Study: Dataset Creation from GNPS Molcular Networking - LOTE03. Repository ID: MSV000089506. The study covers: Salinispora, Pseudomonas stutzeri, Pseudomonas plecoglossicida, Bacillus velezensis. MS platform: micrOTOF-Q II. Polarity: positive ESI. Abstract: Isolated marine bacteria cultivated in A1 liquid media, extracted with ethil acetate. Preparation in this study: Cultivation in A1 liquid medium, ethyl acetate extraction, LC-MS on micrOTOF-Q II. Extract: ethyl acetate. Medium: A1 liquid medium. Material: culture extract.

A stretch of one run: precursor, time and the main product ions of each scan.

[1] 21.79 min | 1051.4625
strong (>30%): 327.1450 345.1533 413.1803 431.1895 517.2249 535.2420 603.2639 689.3007
medium (5-30%): 155.0714 363.1619 432.1951 449.2027 499.2161 518.2277 585.2549 604.2638 621.2728 690.3042 707.3116 775.3355 861.3708 965.4244

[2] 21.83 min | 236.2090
strong (>30%): 91.0522 95.0795 103.0480 105.0636 109.0978 139.0732
medium (5-30%): 92.0585 96.0834 99.0739 99.9778 100.0691 107.0885 113.9051 114.0349 119.0705 121.1009 122.1109 124.0759 130.1058 137.0992 163.0916 192.0119

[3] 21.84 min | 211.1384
strong (>30%): 91.0453 98.0557 115.0471 139.0514
medium (5-30%): 90.9421 95.0775 97.0528 103.0540 113.0455 114.0808 116.0824 121.0670 140.0572 148.1702 193.0895

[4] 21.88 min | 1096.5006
strong (>30%): 1096.5027
medium (5-30%): 303.0804 321.0955 389.1190 390.1102 407.1260 475.1524 476.1863 493.1752 561.1886 562.1998 579.2048 647.2256 648.2220 665.2533
weak (<5%): 155.0723 345.1501 494.1770 580.2196 621.2513 751.2995 837.2982

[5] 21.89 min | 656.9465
strong (>30%): 149.1295 273.2067 274.1161 301.2198 312.1284 313.2609 327.2281 331.2805 367.2602 368.1641 438.2620 441.3507 459.2563 476.3191 496.2329 522.1703 547.3052 613.3555 620.3247 635.3897 637.3076 655.3615

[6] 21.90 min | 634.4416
strong (>30%): 273.0926 281.1109 291.1057 291.1845 309.1801 343.2025 353.2153 364.1087 378.1573 415.2759 422.2679 459.3068 468.2255 477.2688 498.2437 502.2527 503.2850 520.3404 599.3528 608.3808 616.3171 632.4345

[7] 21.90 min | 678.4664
strong (>30%): 122.0969 244.1480 299.1772 307.0722 314.2610 347.2276 380.1566 408.1409 423.2909 432.2981 469.2129 471.1132 476.2984 503.2845 504.2893 539.3095 564.3338 565.3549 635.4072 643.4310 676.2302 676.5029

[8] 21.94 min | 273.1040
strong (>30%): 273.1054
medium (5-30%): 91.0512 113.0370 120.0367 140.0500 141.0526
weak (<5%): 95.0397 95.0978 104.0496 105.0538 109.0954 118.0672 119.0411 132.0691 136.0712 138.0599 146.0605 166.0628 167.0966 173.0689 254.1538 257.0954

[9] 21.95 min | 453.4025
strong (>30%): 313.2693 453.4062
medium (5-30%): 92.0526 105.0798 274.2310 279.2207 283.2590 285.2275 314.2812 316.1906 341.3160 343.0663 356.2929 373.1694 377.2363 381.2931 383.2887 391.1792 392.2887 398.1621 413.3052 438.2792

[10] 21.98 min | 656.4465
strong (>30%): 288.0941 290.2188 295.6879 327.2024 341.2223 345.2138 353.2206 388.2487 397.2520 415.2538 432.2832 459.2758 476.2913 503.3125 520.3488 530.3676 547.3953 564.3431 591.3599 608.3782 638.2686 654.3369

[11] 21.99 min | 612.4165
strong (>30%): 273.1996 301.1443 327.1932 337.1736 338.1819 355.2108 371.2343 415.2528 432.2834 459.2830 474.3065 610.4089
medium (5-30%): 283.1677 330.7536 333.2305 357.1297 389.1674 389.2804 397.2369 404.1063 425.3937 503.3134

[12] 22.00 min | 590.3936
strong (>30%): 91.0462 277.2094 278.1936 295.0835 315.1930 327.1924 335.1292 356.1915 365.1920 371.2507 377.2441 394.2502 415.2527 427.1723 438.1930 455.1440 503.3221 555.3769 556.2459 571.3453 574.4352 588.3505

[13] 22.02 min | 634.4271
strong (>30%): 632.3394
medium (5-30%): 265.1722 268.1421 273.2221 291.2253 319.2131 330.0923 348.1137 371.2290 388.2665 397.2371 415.2474 437.1915 459.2808 476.2972 485.3028 503.2970 520.3491 564.3533 617.3805
weak (<5%): 133.0884 274.2251

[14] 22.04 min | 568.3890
strong (>30%): 107.0824 133.0879 277.2285 283.1233 285.2112 287.2207 297.1994 301.2050 305.1707 311.2153 327.2176 332.2942 353.2669 355.2691 371.2269 397.2260 401.2105 407.2581 429.3150 454.2920 459.2508 552.1444

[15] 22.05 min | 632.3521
strong (>30%): 632.3484
medium (5-30%): 268.1554 330.0956 415.2524 432.2777 503.3147 608.3909
weak (<5%): 91.0458 133.0806 250.1319 269.1523 285.2379 303.1376 319.1523 348.1190 371.2304 388.2583 452.3337 459.2767 547.3445 564.3488 630.4429

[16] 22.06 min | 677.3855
strong (>30%): 313.2901 314.2864 315.2848 331.2716 332.2890 333.2929 347.0903 365.1412 515.3254 660.3972 674.3787
medium (5-30%): 111.1076 285.1231 289.2138 312.1297 452.0900 537.4839 541.3437 542.2521 544.3743 565.5058 675.4487

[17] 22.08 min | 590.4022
strong (>30%): 133.0922 273.2179 280.1598 283.1741 331.0831 353.2064 371.2099 415.2444 476.3110 503.2908 516.1287 534.3087 547.3560
medium (5-30%): 119.0787 298.1302 328.1886 366.1485 419.2016 432.2994 456.2361 467.3462 564.3839

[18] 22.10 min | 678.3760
strong (>30%): 678.3755
medium (5-30%): 515.3066 676.4070
weak (<5%): 256.0889 276.1736 289.2124 290.2157 321.2504 326.1854 337.1113 339.2834 378.1452 382.0989 399.1661 403.3015 415.2425 432.2867 506.9397 566.5259 661.3548 675.5236 676.6263

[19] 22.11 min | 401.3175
strong (>30%): 107.0782 342.1969
medium (5-30%): 91.0452 105.0672 109.0900 115.0605 145.1001 267.1400 294.2629 310.2992 339.2802 340.2741 343.2081 349.2544 357.2146 364.2426 367.2630 382.3234 383.2724 386.2578 399.1663 399.3558

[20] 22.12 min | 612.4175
strong (>30%): 133.0817 273.2168 289.2271 317.2527 327.1954 344.2229 353.2175 371.2261 388.2584 397.2466 415.2576 432.2872 459.2966 476.2975 503.3074 504.3085 520.3395 547.3278 564.3491 565.3970 591.3495 608.3853

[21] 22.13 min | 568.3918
strong (>30%): 120.0412 283.1861 289.2280 297.1953 313.2641 327.2065 356.2592 365.1086 367.2183 371.2331 388.2511 415.2424 520.3269 547.3174 564.3369 566.4196
medium (5-30%): 335.0526 355.2601 433.2141 533.2569 535.4792 566.2617

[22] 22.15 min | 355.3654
strong (>30%): 324.3259 355.3671
medium (5-30%): 294.2790 295.2525 303.2619 325.3275 326.3524 338.3337
weak (<5%): 92.0363 105.0913 111.0634 119.0872 122.0910 271.9770 291.2224 293.2133 302.9301 312.2827 313.2622 319.2295 336.1651 353.2407

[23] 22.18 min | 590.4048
strong (>30%): 133.0801 265.1556 283.1783 289.2360 309.1858 317.2426 327.2023 353.2196 371.2267 415.2520 459.2747 460.2600 476.3185 503.3143 520.3328 547.3174 564.3621 588.3997
medium (5-30%): 318.2569 344.2259 388.2662 432.2881

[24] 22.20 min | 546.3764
strong (>30%): 133.0835 273.1922 275.1328 289.2320 327.2152 334.1704 371.2310 397.2951 400.2003 408.2716 412.2821 415.2610 441.2527 459.2827 460.2752 477.3015 503.3038 504.3118 529.3649 530.3736 531.2651 544.3713

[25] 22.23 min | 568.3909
strong (>30%): 327.2089 355.2659 356.2695 371.2342 415.2583 459.2868
medium (5-30%): 133.0904 265.1575 273.2045 283.1717 289.2291 328.2055 344.2287 353.2201 361.2811 388.2534 417.2647 432.2799 503.2989 520.3360 547.3223 564.3641

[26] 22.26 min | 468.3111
strong (>30%): 273.1939 289.2224 313.2740
medium (5-30%): 105.0701 218.7778 294.1463 303.2522 314.2649 328.1475 331.1734 333.1929 334.1635 384.9498 396.3076 403.2113 405.2844 417.2949 423.3209 435.2109 438.2304 453.3309 466.3362

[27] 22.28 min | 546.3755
strong (>30%): 273.1961
medium (5-30%): 133.0883 274.2062 309.1840 327.2023 328.2028 344.2367 371.2191 415.2521 416.2559 459.2718 476.3040 503.3095 520.3534
weak (<5%): 91.0462 105.0710 283.1790 289.2386 353.2114 388.2520 432.2764 544.2349

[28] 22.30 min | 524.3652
strong (>30%): 133.0788 273.1974 283.1831 327.2061 361.1045 371.2270 415.2561 459.2736 476.2949 503.3018
medium (5-30%): 105.0699 121.0607 291.2099 307.1702 328.2085 335.2639 351.1995 361.2999 396.1557 397.2297 433.2769 517.2915

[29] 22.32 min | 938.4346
strong (>30%): 273.1990 281.0946 289.2384 333.1862 367.1423 371.2347 381.0404 385.2383 387.1535 390.1178 453.1616 455.2664 456.2547 469.2908 473.2603 489.2701 491.5493 500.2570 577.9281 592.1125 797.3215 925.5833

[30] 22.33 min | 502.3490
strong (>30%): 120.0340 273.2052 283.1735 289.2297 309.1883 327.1971 371.2231
medium (5-30%): 95.0752 261.1196 281.1517 284.2005 336.1473 367.1859 403.3415 415.2431 416.2686 433.2986 463.3337 486.2576 487.3038 490.2605 500.3340

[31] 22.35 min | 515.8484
strong (>30%): 119.0705 120.0447 271.1652 289.2252 290.2224 317.1945 329.2289 351.1868 359.2525 377.1151 379.1975 380.2073 386.1100 459.2924 471.8076 498.3152 499.3762 500.3019 501.2249 513.3062 513.3926 514.3303

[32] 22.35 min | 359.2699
strong (>30%): 359.2690
medium (5-30%): 105.0287 107.0481 277.2287 300.0492 301.1596 304.1648 313.2195 340.1807 340.3211 341.2736 357.1793
weak (<5%): 57.0849 102.0172 103.0756 147.0757 243.1668 280.1864 330.2067 342.1471 343.2116 357.3066

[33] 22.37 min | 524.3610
strong (>30%): 133.0829 273.2217 283.1810 327.1982 371.2242 415.2482 459.2823 503.3027
medium (5-30%): 289.2350 291.2199 300.2041 317.2492 328.2030 335.2480 344.2384 353.2079 416.2372 460.2945 473.2807 476.3125 504.2801 522.2856

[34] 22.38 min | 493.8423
strong (>30%): 96.0316 103.0684 104.0984 105.0613 284.0690 291.2169 295.2074 305.2180 341.2760 343.2878 346.1665 371.2026 386.2784 394.1114 409.2344 411.2618 422.1220 443.3015 477.2950 478.3391 491.2568 492.3257

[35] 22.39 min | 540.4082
strong (>30%): 103.0476 117.0917 118.0847 157.1392 273.2324 290.1794 291.2448 314.1275 320.1211 327.2051 367.2202 394.3188 405.2846 406.1446 415.1912 460.8530 485.1740 523.3907 537.3523 537.4873 538.2726 538.4421

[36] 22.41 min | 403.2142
strong (>30%): 105.0735 147.0840 289.2168 295.2386 305.1431 349.2607 401.2796 403.2136
medium (5-30%): 121.0618 138.0542 260.1818 265.1414 274.1070 280.1993 286.1043 304.3017 327.2390 331.1445 340.2684 370.2161 384.2469 386.3162

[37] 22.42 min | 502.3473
strong (>30%): 273.2213 283.1722 289.2364 319.2239 327.2001 371.2159 415.2594 459.2795
medium (5-30%): 91.0478 119.0779 133.0884 284.1690 309.2077 320.2259 323.1882 347.2161 372.2441 387.2271 416.2626 486.3472 487.3363 500.3482

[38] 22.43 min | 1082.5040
strong (>30%): 1082.5015
medium (5-30%): 155.0720 345.1471 553.2250
weak (<5%): 367.1385 431.1907 449.2036 467.1916 471.1803 517.2292 531.2319 539.1955 557.2075 603.2620 617.2801 639.2660 643.2608 703.3180 725.2950 789.3559 1065.4678 1066.4832

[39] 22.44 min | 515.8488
strong (>30%): 103.0794 109.0973 117.0600 269.2004 289.2374 295.1958 311.2014 355.0660 364.2324 367.2603 378.2040 394.3018 415.2398 421.1967 443.2589 447.2823 451.3309 459.2723 499.3515 513.1438 513.3023 514.2966

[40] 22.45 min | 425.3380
strong (>30%): 112.0737 289.2231 322.3033 407.3125 425.3419
medium (5-30%): 95.0876 107.0742 113.0706 289.0760 290.8990 313.2005 323.3170 324.3225 327.9026 350.2118 355.3005 366.2897 389.2734 391.3209 408.2935 409.2360 423.2909

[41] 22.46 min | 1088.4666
strong (>30%): 1088.4614
medium (5-30%): 281.1005 367.1346 381.1508 453.1706 467.1884 471.1824 539.2111 553.2251 554.2265 557.2216 625.2424 639.2618 640.2637 643.2627 725.2966 726.3091 729.2928 743.3070 811.3381 812.3384 897.3793

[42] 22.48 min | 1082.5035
strong (>30%): 1082.5017
medium (5-30%): 155.0705
weak (<5%): 156.0773 169.0877 327.1426 345.1541 359.1714 431.1921 445.2021 517.2245 531.2363 603.2655 617.2776 635.2938 639.2627 689.2857 703.3279 725.2829 789.3510 979.4382 1065.4727 1066.4752

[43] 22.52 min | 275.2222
strong (>30%): 258.1860 273.1935
medium (5-30%): 104.0446 106.0591 132.0505 146.0635 259.1893
weak (<5%): 105.0506 115.0467 117.0518 118.0624

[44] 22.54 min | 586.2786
strong (>30%): 311.2089 327.1430 345.1575 413.1765 431.1953 449.2024 517.2377
medium (5-30%): 98.9758 105.0725 277.1233 289.2198 297.3346 314.3387 328.1484 346.1688 347.1623 363.1603 432.1970 450.1836 518.2403 529.3789 535.2409

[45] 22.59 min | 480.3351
strong (>30%): 283.1781 300.2088 327.2030 371.2209 415.2517 459.2912
medium (5-30%): 91.0467 98.9854 107.0662 133.0809 273.2172 285.2551 317.2469 328.1961 339.2837 344.2253 353.2170 372.2207 416.2358 417.2267 443.3360 473.2870

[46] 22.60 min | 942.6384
strong (>30%): 153.1099 275.1876 312.2101 335.2284 349.0681 355.2716 363.4034 368.1330 377.2589 414.1888 466.2405 467.1849 469.3414 478.1755 486.2716 513.1591 542.2584 688.4699 819.5474 863.8383 926.6129 927.5946

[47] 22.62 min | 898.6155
strong (>30%): 148.0681 271.2339 273.2166 290.2043 291.2333 292.0974 299.2478 378.1334 406.4269 497.2267 510.3546 544.2614 587.1638 599.4412 601.3813 627.3685 634.1766 655.3438 730.7405 819.5797 860.3008 882.7074

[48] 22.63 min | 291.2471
strong (>30%): 291.2447
medium (5-30%): 274.1693 289.2285
weak (<5%): 93.0596 95.0798 103.0267 105.0432 109.0394 110.0597 111.0430 120.0285 123.0544 133.0428 135.0551 156.1377 158.8644 273.1661 275.1890 289.0112

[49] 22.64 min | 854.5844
strong (>30%): 273.1974 309.1984 397.3092 522.3279 567.3243 601.4084 838.5527 839.5775 854.5875
medium (5-30%): 121.0591 256.2133 353.2299 371.1454 410.3323 425.3750 484.1691 500.2875 512.2042 512.3715 569.4241 647.3524 732.4799

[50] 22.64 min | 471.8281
strong (>30%): 285.2452 289.2332 291.2515 469.4191
medium (5-30%): 107.0361 107.0860 109.0650 243.1551 273.2249 277.1083 286.2520 292.2701 313.2773 333.1773 364.0322 378.3043 383.2097 388.1510 453.2261 453.3856 454.2458 470.2503

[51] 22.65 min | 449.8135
strong (>30%): 291.2415 292.2473 319.2215 381.3011
medium (5-30%): 95.0879 105.0629 263.1640 278.1823 292.1178 313.2403 326.0576 333.2380 334.2507 335.2021 355.2598 369.2289 386.2720 397.2339 399.3337 405.3106 412.2903 447.3363

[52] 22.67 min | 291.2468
strong (>30%): 291.2443
medium (5-30%): 289.2278
weak (<5%): 121.0381 274.1745

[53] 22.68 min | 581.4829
strong (>30%): 291.2428
medium (5-30%): 289.2280 292.2463
weak (<5%): 290.2255

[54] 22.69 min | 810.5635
strong (>30%): 291.2412 793.5403 794.5167 810.5703
medium (5-30%): 289.2314 292.2592 312.2271 314.3599 334.1926 335.2204 405.1908 417.1630 468.3447 521.1571 522.4316 529.3336 537.4669 555.3601 599.3650 606.5233 687.4929 795.5246

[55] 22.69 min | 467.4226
strong (>30%): 291.2486 467.4252
medium (5-30%): 91.0566 105.0699 285.2436 289.2170 292.2332 313.2660 327.2930 328.2819 329.1129 407.3231 425.3356 449.2935 465.3936
weak (<5%): 95.0682 112.0695 167.2001 286.2475 370.1629 433.2972 447.2761

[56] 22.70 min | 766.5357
strong (>30%): 479.2429 749.4960 766.5295
medium (5-30%): 285.2444 291.2382 292.2379 341.1919 353.2122 439.2269 475.3131 476.2399 476.3714 478.2704 479.4210 480.2255 481.2403 485.3127 495.4228 511.3573 599.4197 629.3022 750.4987

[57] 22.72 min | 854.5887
strong (>30%): 485.3138 837.5507 838.5654 854.5802
medium (5-30%): 133.0819 291.2361 292.2532 309.1864 365.2095 441.2810 469.3461 490.2122 511.3523 512.3470 513.3655 567.3129 568.3243 569.4245 599.4072 647.1424 688.3880 839.5375

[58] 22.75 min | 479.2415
strong (>30%): 479.2381
medium (5-30%): 285.2449 387.1830
weak (<5%): 91.0447 103.0500 107.0418 283.1703 284.1778 291.2412 292.2668 307.2180 327.2001 349.1952 371.2242 405.2072 417.0496 459.3127 459.5401 461.2280 462.2814 463.2768 477.2863

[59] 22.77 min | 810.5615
strong (>30%): 794.5256 810.5532
medium (5-30%): 283.1886 298.2021 335.2553 353.2265 361.2607 398.2222 425.1303 425.3286 467.3359 479.2344 487.2855 511.3615 523.3310 556.3948 599.4199 643.4683 793.5176 795.5020
weak (<5%): 309.2075 397.2247

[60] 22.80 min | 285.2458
strong (>30%): 98.9766 269.1956
medium (5-30%): 82.0200 91.0455 93.0621 95.0791 98.0889 107.0448 107.0963 108.0337 121.0016 208.0220 209.7910 224.9225 267.2385 268.1205 268.2955 270.2018 282.8842 282.9616 283.1922
weak (<5%): 282.7557

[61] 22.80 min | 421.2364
strong (>30%): 289.2242 419.2630
medium (5-30%): 109.1019 112.0617 278.2112 282.2230 283.1439 284.0597 287.1502 303.2641 307.2885 326.0987 342.2024 345.2693 346.2529 357.3176 359.2697 379.2526 383.1198 386.2528 402.2260 403.3013

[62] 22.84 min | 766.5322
strong (>30%): 749.5021 766.5236
medium (5-30%): 289.2345 353.2147 397.2494 467.3413 479.2364 480.2627 511.3631 555.3810 556.3954 599.4081 643.4357 750.5159 751.4929
weak (<5%): 133.0878 297.1767 468.3414 512.3492 578.5175 644.4465 687.4724

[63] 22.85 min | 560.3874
strong (>30%): 560.3921
medium (5-30%): 289.2302 290.2336 526.3796 528.3303
weak (<5%): 257.2808 277.0352 278.2231 291.2349 293.0259 299.1089 335.2197 423.2645 449.2558 501.3379 502.2959 507.3258 508.3009 525.3185 543.1548 558.2542 558.3714
